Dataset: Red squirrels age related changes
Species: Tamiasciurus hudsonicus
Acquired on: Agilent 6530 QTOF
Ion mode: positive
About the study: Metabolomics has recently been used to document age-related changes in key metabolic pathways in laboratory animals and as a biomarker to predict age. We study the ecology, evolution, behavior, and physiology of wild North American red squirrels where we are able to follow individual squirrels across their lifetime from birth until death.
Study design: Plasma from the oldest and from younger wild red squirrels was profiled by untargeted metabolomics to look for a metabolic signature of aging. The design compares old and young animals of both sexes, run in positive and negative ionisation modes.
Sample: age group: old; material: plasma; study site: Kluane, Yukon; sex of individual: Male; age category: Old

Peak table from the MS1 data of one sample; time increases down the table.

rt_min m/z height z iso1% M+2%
20.50 833.430 7.4e3 1 53 20
20.50 381.261 4.2e3 1 30 -
20.50 635.416 3.1e3 1 46 -
20.51 428.211 6.4e3 2 47 -
20.51 503.334 4.1e3 1 26 -
20.51 140.990 3.9e3 - - -
20.52 200.201 9.8e3 1 18 -
20.53 332.331 3.8e3 1 27 -
20.53 303.195 2.8e3 - - -
20.54 205.195 1.1e4 1 17 -
20.54 416.265 5.2e3 - - -
20.55 179.143 1.0e4 1 20 -
20.55 522.286 4.8e3 - - -
20.55 500.305 7.0e3 - - -
20.55 482.295 2.9e3 - - -
20.55 538.253 2.9e3 - - -
20.60 691.403 1.4e4 1 40 12
20.60 373.272 3.1e3 - - -
20.60 475.377 2.9e3 1 40 -
20.60 457.369 8.7e3 1 29 -
20.60 277.182 5.1e3 - - -
20.60 139.966 2.8e3 - - -
20.61 633.399 3.5e3 1 45 -
20.62 301.217 9.2e3 1 23 -
20.62 163.076 4.7e3 - - -
20.64 365.224 5.9e3 - - -
20.64 349.235 4.8e3 1 30 -
20.68 319.227 7.4e3 1 24 -
20.68 359.221 4.8e3 1 26 -
20.70 355.225 5.0e3 - - -
20.70 317.211 9.6e3 1 34 -
20.70 339.196 4.0e3 - - -
20.70 357.277 3.8e3 1 27 -
20.73 300.290 1.3e4 - - -
20.73 282.280 2.8e3 - - -
20.74 289.157 7.5e3 - - -
20.77 333.206 1.5e4 1 23 -
20.77 311.222 2.9e3 - - -
20.77 365.230 2.7e3 - - -
20.78 293.210 5.4e3 - - -
20.80 280.164 4.7e3 - - -
20.80 57.071 3.8e3 - - -
20.80 579.292 3.6e3 1 41 -
20.81 249.183 3.6e3 1 20 -
20.83 99.970 4.2e3 - - -
20.84 251.171 3.7e3 - - -
20.85 305.175 5.0e3 1 21 -
20.87 267.174 1.3e4 1 15 -
20.87 446.348 7.5e3 - - -
20.88 313.145 1.2e4 1 24 -
20.88 281.247 1.2e4 1 20 -
20.88 299.257 4.1e3 - - -
20.88 198.626 3.8e3 2 29 -
20.89 91.055 3.2e3 - - -
20.89 355.220 3.1e3 1 27 32
20.90 413.218 3.1e3 1 40 -
20.96 324.218 2.6e3 - - -
20.96 205.086 1.6e4 1 16 -
20.96 149.023 1.3e4 1 11 -
20.96 579.292 6.9e3 1 37 -
20.97 447.311 1.6e4 1 31 6
20.97 579.295 7.0e3 1 37 -
20.97 140.994 3.8e3 - - -
20.97 429.301 3.5e3 1 28 -
20.98 469.296 8.4e3 1 33 -
20.99 143.961 1.2e4 - - -
20.99 330.337 3.3e3 1 27 -
20.99 353.230 2.7e3 - - -
21.00 509.324 9.1e3 1 38 -
21.00 454.293 4.2e3 1 30 -
21.01 140.989 3.3e3 - - -
21.01 257.213 5.0e3 1 18 -
21.02 337.178 8.7e3 1 24 -
21.03 315.196 1.2e4 1 23 -
21.04 184.987 1.0e4 - - -
21.04 337.234 7.6e3 1 23 -
21.06 116.986 6.3e3 - - -
21.06 577.342 7.7e3 1 40 13
21.07 475.379 1.3e4 1 31 8
21.08 186.983 4.3e3 1 11 19
21.09 197.190 3.5e3 1 20 -
21.09 385.226 3.1e3 - - -
21.09 235.167 3.0e3 1 27 -
21.10 531.364 4.6e3 1 36 15
21.10 501.320 3.6e3 1 31 -
21.10 142.973 2.9e3 - - -
21.11 239.165 1.6e4 1 16 -
21.11 237.153 2.9e3 - - -
21.11 349.236 3.1e3 - - -
21.11 359.223 2.7e3 - - -
21.12 302.306 1.3e4 1 23 -
21.12 378.241 1.2e4 1 27 -
21.12 145.955 5.0e3 - - -
21.12 347.228 2.9e3 - - -
21.13 273.188 3.0e3 - - -
21.13 391.247 2.8e3 - - -
21.14 393.262 3.9e3 1 37 -
21.14 317.209 3.3e3 - - -
21.14 443.281 2.9e3 - - -
21.15 424.342 1.2e4 1 29 -
